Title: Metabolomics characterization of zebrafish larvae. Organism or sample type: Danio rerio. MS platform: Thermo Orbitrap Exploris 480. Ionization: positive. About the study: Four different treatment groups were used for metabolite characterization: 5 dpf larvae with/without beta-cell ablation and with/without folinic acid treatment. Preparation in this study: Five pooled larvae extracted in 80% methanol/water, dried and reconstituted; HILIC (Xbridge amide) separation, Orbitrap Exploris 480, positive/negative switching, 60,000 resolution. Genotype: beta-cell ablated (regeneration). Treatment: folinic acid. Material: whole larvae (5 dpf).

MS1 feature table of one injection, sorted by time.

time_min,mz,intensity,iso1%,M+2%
2.91,385.306,1.4e5,-,-
2.91,350.171,1.4e5,-,-
2.91,316.248,1.2e5,-,-
2.91,564.306,1.2e5,-,-
2.91,436.306,1.1e5,-,-
2.91,130.905,1.0e5,-,-
2.91,577.371,9.1e4,-,-
2.91,363.268,8.3e4,-,-
2.91,419.151,8.3e4,-,-
2.92,415.263,2.0e5,-,-
2.92,393.152,1.4e5,-,-
2.92,588.366,1.4e5,-,-
2.92,320.106,1.3e5,-,-
2.92,208.097,1.3e5,-,-
2.92,270.155,1.2e5,-,-
2.92,431.257,1.2e5,-,-
2.92,394.234,9.7e4,-,-
2.92,346.310,9.2e4,-,-
2.92,170.118,8.3e4,-,-
2.93,839.561,5.8e5,-,-
2.93,165.051,1.5e5,-,-
2.93,191.091,1.4e5,-,-
2.93,311.196,1.2e5,-,-
2.93,238.093,1.1e5,-,-
2.93,187.144,9.5e4,-,-
2.93,445.289,9.2e4,-,-
2.94,762.528,5.6e5,46,-
2.94,887.565,4.8e5,55,19
2.94,317.305,4.5e5,21,-
2.94,567.583,3.8e5,37,-
2.94,245.186,3.1e5,-,-
2.94,608.386,2.9e5,28,-
2.94,432.134,2.3e5,-,-
2.94,399.247,2.2e5,55,-
2.94,334.332,2.0e5,-,-
2.94,652.413,1.9e5,32,-
2.94,277.158,1.8e5,-,-
2.94,443.273,1.8e5,41,-
2.94,696.438,1.6e5,-,-
2.94,465.286,1.5e5,-,-
2.94,379.249,1.3e5,-,-
2.94,653.550,1.3e5,-,-
2.94,423.275,1.1e5,-,-
2.94,226.129,1.1e5,-,-
2.94,489.315,8.8e4,-,-
2.94,740.464,8.5e4,-,-
2.94,383.313,8.4e4,-,-
2.95,593.598,3.9e5,42,-
2.95,564.359,2.7e5,32,-
2.95,421.259,2.3e5,-,-
2.95,330.337,2.3e5,-,-
2.95,736.432,1.7e5,40,-
2.95,197.092,1.7e5,-,-
2.95,619.614,1.4e5,-,-
2.95,780.459,1.2e5,-,-
2.95,578.523,9.6e4,-,-
2.95,181.029,9.3e4,-,-
2.98,692.407,2.4e5,34,-
2.98,377.233,1.6e5,42,-
2.98,302.086,1.6e5,-,-
2.98,72.081,1.3e5,-,-
2.98,202.144,1.2e5,-,-
2.99,476.307,4.2e5,-,-
2.99,316.212,2.7e5,20,-
2.99,604.354,2.6e5,35,-
2.99,648.380,2.5e5,38,-
2.99,850.560,2.4e5,-,-
2.99,181.069,1.5e5,-,-
2.99,389.246,9.7e4,-,-
3.02,263.142,3.0e5,15,-
3.02,334.059,1.8e5,-,-
3.03,336.326,4.6e5,25,-
3.03,560.328,2.7e5,33,-
3.03,603.535,2.1e5,-,-
3.03,790.520,1.7e5,47,-
3.03,851.563,1.3e5,-,-
3.03,477.310,1.0e5,-,-
3.04,746.534,6.6e5,43,11
3.04,432.280,5.9e5,19,-
3.04,246.206,4.1e5,-,-
3.04,880.591,3.3e5,50,-
3.04,788.544,2.7e5,50,-
3.04,816.538,1.9e5,47,-
3.04,704.487,1.4e5,48,-
3.04,863.565,1.1e5,-,-
3.04,855.579,1.1e5,39,-
3.08,274.274,3.5e5,21,-
3.08,679.474,9.0e4,-,-
3.08,296.215,8.3e4,-,-
3.09,124.087,7.2e5,-,-
3.09,98.071,5.7e5,-,-
3.09,97.040,1.6e5,-,-
3.09,103.087,8.5e4,-,-
3.12,612.505,1.2e5,34,-
3.12,604.538,9.3e4,-,-
3.14,678.471,2.3e5,-,-
3.14,568.479,1.8e5,31,-
3.14,387.112,8.5e4,-,-
3.15,388.254,8.7e5,-,-
3.15,436.400,7.4e5,27,5
3.15,419.373,3.8e5,24,-
3.15,480.426,3.7e5,33,-
3.15,524.452,2.6e5,31,-
3.15,327.201,2.3e5,16,-
3.15,732.481,2.2e5,-,-
3.15,748.476,1.6e5,43,-
3.15,870.564,1.3e5,-,-
3.15,223.064,9.5e4,-,-
3.15,680.483,9.3e4,-,-
3.16,371.101,2.0e5,33,19
3.16,346.234,1.5e5,-,-
3.16,620.429,1.3e5,-,-
3.18,355.070,8.7e4,-,-
3.18,871.568,8.4e4,-,-
3.19,283.175,5.4e5,-,-
3.19,420.405,2.4e5,30,-
3.19,397.329,2.3e5,-,-
3.21,190.064,4.1e5,-,-
3.21,733.485,9.8e4,41,-
3.22,124.087,7.8e5,-,-
3.22,297.124,9.9e4,-,-
3.24,202.073,8.2e4,-,-
3.25,776.545,9.7e4,-,-
3.28,284.207,1.6e5,-,-
3.30,443.384,2.0e5,28,-
3.30,148.039,1.7e5,-,-
3.30,446.375,1.2e5,35,-
3.30,805.542,1.1e5,-,-
3.31,281.114,7.5e5,15,-
3.31,638.439,1.0e5,47,-
3.31,831.560,8.8e4,-,-
3.31,89.071,8.8e4,-,-
3.32,217.105,6.2e5,10,-
3.32,864.575,5.1e5,57,-
3.32,454.389,4.2e5,32,-
3.32,240.181,3.6e5,-,-
3.32,872.580,1.9e5,62,26
3.32,622.445,1.2e5,30,-
3.32,458.807,1.1e5,-,-
3.32,795.597,8.6e4,-,-
3.33,212.149,8.0e5,-,-
3.33,414.358,3.5e5,-,-
3.33,840.570,2.0e5,46,-
3.33,272.233,1.3e5,-,-
3.33,226.165,1.2e5,-,-
3.33,132.102,1.2e5,-,-
3.36,898.596,5.6e5,-,-
3.36,804.539,2.3e5,-,-
3.36,582.494,2.2e5,41,-
3.40,494.442,4.8e5,-,-
3.40,216.087,4.3e5,-,-
3.40,569.312,3.2e5,71,-
3.40,538.468,3.2e5,40,-
3.40,899.599,3.1e5,-,-
3.40,261.131,2.9e5,-,-
3.40,664.456,2.2e5,33,-
3.40,794.594,2.1e5,-,-
3.40,746.497,2.1e5,42,-
3.40,830.557,2.1e5,-,-
3.40,605.551,2.0e5,45,-
3.40,762.491,2.0e5,49,-
3.40,856.547,1.7e5,-,-
3.40,626.521,1.7e5,-,-
3.40,247.166,1.5e5,-,-
3.40,442.389,1.5e5,-,-
3.40,177.112,1.4e5,-,-
3.40,305.157,1.3e5,-,-
3.40,778.570,1.2e5,44,-
3.40,217.155,1.2e5,-,-
3.40,866.578,1.1e5,-,-
3.40,706.505,1.0e5,-,-
3.40,449.802,9.6e4,-,-
3.40,670.547,9.6e4,-,-
3.40,479.345,8.5e4,-,-
3.41,791.563,3.7e5,28,-
3.41,776.507,2.8e5,-,-
3.41,364.100,1.2e5,-,-
3.41,271.071,9.1e4,-,-
3.41,471.416,9.0e4,-,-
3.42,108.056,6.9e5,-,-
3.42,137.047,1.1e5,-,-
3.42,129.066,1.1e5,-,-
3.43,452.422,9.5e4,-,-
3.44,249.157,3.2e5,-,-
3.44,596.371,1.5e5,-,-
3.44,133.086,1.3e5,-,-
3.44,857.552,8.6e4,-,-
3.46,168.123,7.3e5,6,-
3.46,89.060,2.3e5,-,-
3.46,777.511,1.2e5,-,-
3.46,152.100,1.1e5,-,-
3.46,222.062,8.7e4,-,-
3.47,372.311,8.4e4,-,-
3.48,451.419,5.9e5,-,-
3.48,638.337,2.9e5,-,-
3.48,621.311,2.3e5,38,-
3.48,495.445,1.5e5,-,-
3.48,800.522,1.4e5,52,-
3.49,173.078,3.8e5,-,-
3.50,790.560,8.3e5,-,-
3.50,203.139,1.7e5,-,-
3.50,882.607,1.0e5,70,-
3.51,568.295,8.6e4,-,-
3.54,639.341,1.2e5,-,-
3.54,666.470,1.2e5,38,-
3.55,480.345,6.2e5,28,-
3.55,590.322,3.6e5,-,-
3.55,572.371,2.5e5,29,-
3.55,464.387,2.4e5,-,-
3.55,98.071,2.0e5,-,-
3.55,354.337,1.8e5,-,-
3.55,183.149,1.8e5,-,-
3.55,257.179,1.8e5,-,-
3.55,209.165,1.4e5,-,-
3.55,75.076,1.4e5,-,-
3.55,598.387,1.4e5,33,-
3.55,568.398,1.3e5,-,-
3.55,389.259,1.2e5,-,-
3.55,185.038,1.2e5,-,-
3.56,391.284,1.1e5,-,-
3.59,98.071,3.1e5,-,-
3.59,194.057,1.5e5,-,-
3.60,79.021,3.9e5,-,-
3.61,118.086,6.0e5,-,-
3.63,362.242,8.6e5,17,-
3.63,190.097,6.3e5,9,-
3.63,321.315,4.8e5,24,-
3.63,546.355,4.7e5,39,-
3.63,385.318,4.7e5,24,-
3.63,184.073,3.8e5,-,-
3.63,244.081,3.8e5,-,-
3.63,455.371,3.5e5,25,-
3.63,75.076,3.1e5,-,-
3.63,552.483,3.0e5,35,-
3.63,596.510,2.8e5,44,-
3.63,357.286,2.8e5,25,-
3.63,784.491,2.6e5,53,-
3.63,346.331,2.6e5,-,-
3.63,406.389,2.4e5,40,-
3.63,322.249,2.4e5,-,-
3.63,590.382,2.3e5,44,-
3.63,389.362,2.3e5,-,-
3.63,188.103,2.2e5,-,-
3.63,824.579,2.2e5,56,-
3.63,798.565,2.1e5,-,-
3.63,640.536,2.1e5,38,-
3.63,648.380,2.1e5,41,-
3.63,345.232,1.8e5,-,-
3.63,684.563,1.7e5,30,-
3.63,472.275,1.6e5,-,-
3.63,650.439,1.5e5,-,-
3.63,224.104,1.5e5,-,-
3.63,464.314,1.5e5,23,-
3.63,591.325,1.4e5,-,-
3.63,91.838,1.4e5,-,-
3.63,850.596,1.3e5,68,106
3.63,265.155,1.3e5,-,-
3.63,222.113,1.3e5,-,-
3.63,663.455,1.3e5,-,-
3.63,75.187,1.2e5,-,-
3.63,676.500,1.2e5,-,-
3.63,312.326,1.2e5,-,-
3.63,355.368,1.2e5,-,-
3.63,449.802,1.2e5,39,-
3.63,345.336,1.1e5,-,-
3.63,534.356,1.1e5,-,-
3.63,450.303,1.1e5,41,-
3.63,360.324,1.1e5,-,-
3.63,720.525,1.1e5,-,-
3.63,866.625,1.1e5,-,-
3.63,303.305,1.1e5,-,-
3.63,313.075,1.0e5,-,-
3.63,734.539,9.8e4,-,-
3.63,297.081,9.8e4,-,-
3.63,652.412,9.7e4,-,-
3.63,343.296,9.3e4,-,-
3.63,501.360,9.1e4,-,-
3.63,662.482,8.8e4,-,-
3.63,728.589,8.7e4,-,-
3.63,632.474,8.7e4,-,-
3.64,383.400,1.2e5,-,-
3.66,556.340,9.3e4,-,-
3.67,528.309,1.9e5,-,-
3.68,452.314,1.3e5,-,-
3.69,466.330,3.8e5,-,-
3.69,221.092,2.5e5,-,-
3.69,399.785,1.1e5,-,-
3.69,522.315,9.3e4,-,-
3.70,536.371,4.2e5,36,-
3.70,101.071,2.7e5,-,-
3.70,799.568,1.0e5,-,-
3.73,527.296,5.2e5,-,-
3.73,467.333,1.1e5,-,-
3.74,876.553,9.0e4,-,-
3.78,518.323,8.9e5,25,-
3.78,338.050,2.0e5,-,-
3.78,166.072,9.1e4,-,-
3.78,444.369,9.1e4,-,-
3.80,717.061,8.5e5,7,-
3.80,494.359,2.2e5,-,-
3.80,756.518,1.3e5,64,-
3.80,548.334,1.2e5,-,-
3.80,873.074,1.1e5,-,-
3.80,336.053,9.4e4,-,-
3.81,721.055,1.2e5,-,-
3.81,528.304,1.2e5,-,-
3.82,553.406,4.4e5,-,-
3.82,508.376,2.6e5,31,-
3.82,740.523,1.9e5,38,-
3.82,506.324,1.8e5,39,-
3.82,497.295,1.2e5,-,-
3.82,574.318,1.1e5,-,-
3.82,478.331,9.6e4,-,-
3.83,179.041,1.8e5,-,-
3.83,94.841,1.5e5,-,-
3.83,712.068,1.4e5,-,-
3.83,492.418,8.3e4,-,-
3.84,875.074,1.1e5,-,-
3.84,285.047,9.1e4,-,-
3.85,82.053,4.0e5,-,-
3.85,340.047,1.4e5,-,-
3.85,177.044,1.4e5,-,-
3.86,709.073,7.0e5,11,-
3.86,802.538,6.8e5,51,-
3.86,508.457,5.0e5,36,13
3.86,719.058,3.8e5,-,-
3.86,484.436,2.5e5,25,-
3.86,708.496,2.2e5,45,-
3.86,500.277,2.2e5,33,-
3.86,480.343,2.0e5,28,-
3.86,388.227,1.4e5,-,-
3.86,554.409,1.1e5,-,-
3.86,502.292,1.0e5,-,-
3.86,230.248,1.0e5,-,-
3.86,822.563,9.0e4,-,-
3.87,707.076,2.0e5,-,-
3.87,216.123,1.5e5,-,-
3.87,874.074,1.1e5,-,-
3.87,492.309,1.1e5,-,-
3.87,552.060,1.0e5,-,-
3.92,606.450,7.2e5,37,6
3.92,504.306,3.2e5,28,-
3.92,341.305,2.4e5,29,-
3.92,510.390,2.4e5,-,-
3.92,464.314,2.0e5,-,-
3.92,334.059,1.7e5,-,-
3.92,346.091,1.2e5,-,-
3.92,97.620,8.3e4,-,-
3.95,224.092,4.8e5,-,-
3.95,371.302,1.1e5,-,-
3.95,422.807,8.7e4,-,-
3.97,345.087,4.6e5,-,-
3.97,385.318,3.9e5,29,-
3.97,478.293,2.9e5,25,-
3.97,580.434,2.8e5,33,-
3.97,463.129,1.9e5,-,-
3.97,398.313,1.2e5,-,-
3.97,496.302,1.2e5,-,-
3.97,182.081,1.2e5,-,-
3.97,212.092,9.9e4,-,-
3.98,124.087,7.6e5,-,-
3.98,170.118,4.9e5,11,-
3.98,98.071,4.4e5,-,-
3.98,234.062,4.1e5,-,-
3.98,223.095,3.9e5,-,-
3.98,165.064,3.6e5,7,-
3.98,188.128,3.2e5,12,-
3.98,139.050,2.8e5,-,-
3.98,362.242,2.4e5,21,-
3.98,194.057,1.8e5,-,-
3.98,466.329,1.5e5,-,-
3.98,94.727,1.4e5,-,-
3.98,476.275,1.3e5,-,-
3.98,538.424,1.2e5,43,-
3.98,97.620,1.2e5,-,-
3.98,313.274,1.1e5,-,-
3.98,436.282,1.0e5,-,-
3.98,253.141,1.0e5,-,-
3.98,608.392,9.3e4,-,-
3.98,252.109,9.1e4,-,-
3.98,452.277,8.5e4,-,-
3.99,267.157,2.4e5,-,-
3.99,417.278,1.7e5,-,-
4.03,468.343,1.2e5,-,-
4.03,340.103,8.9e4,-,-
4.04,94.729,6.7e5,-,-
4.04,94.841,3.7e5,-,-
4.04,97.731,1.3e5,-,-
4.06,169.043,7.1e5,-,-
4.06,168.065,6.7e5,11,-
4.06,252.073,6.4e5,-,-
4.06,244.081,5.3e5,10,-
4.06,440.314,2.7e5,21,-
4.06,150.055,2.3e5,-,-
4.06,580.361,1.9e5,-,-
4.06,736.528,1.7e5,-,-
4.06,827.598,1.2e5,-,-
4.06,726.508,1.2e5,-,-
4.06,206.067,1.1e5,-,-
4.07,316.065,1.8e5,-,-
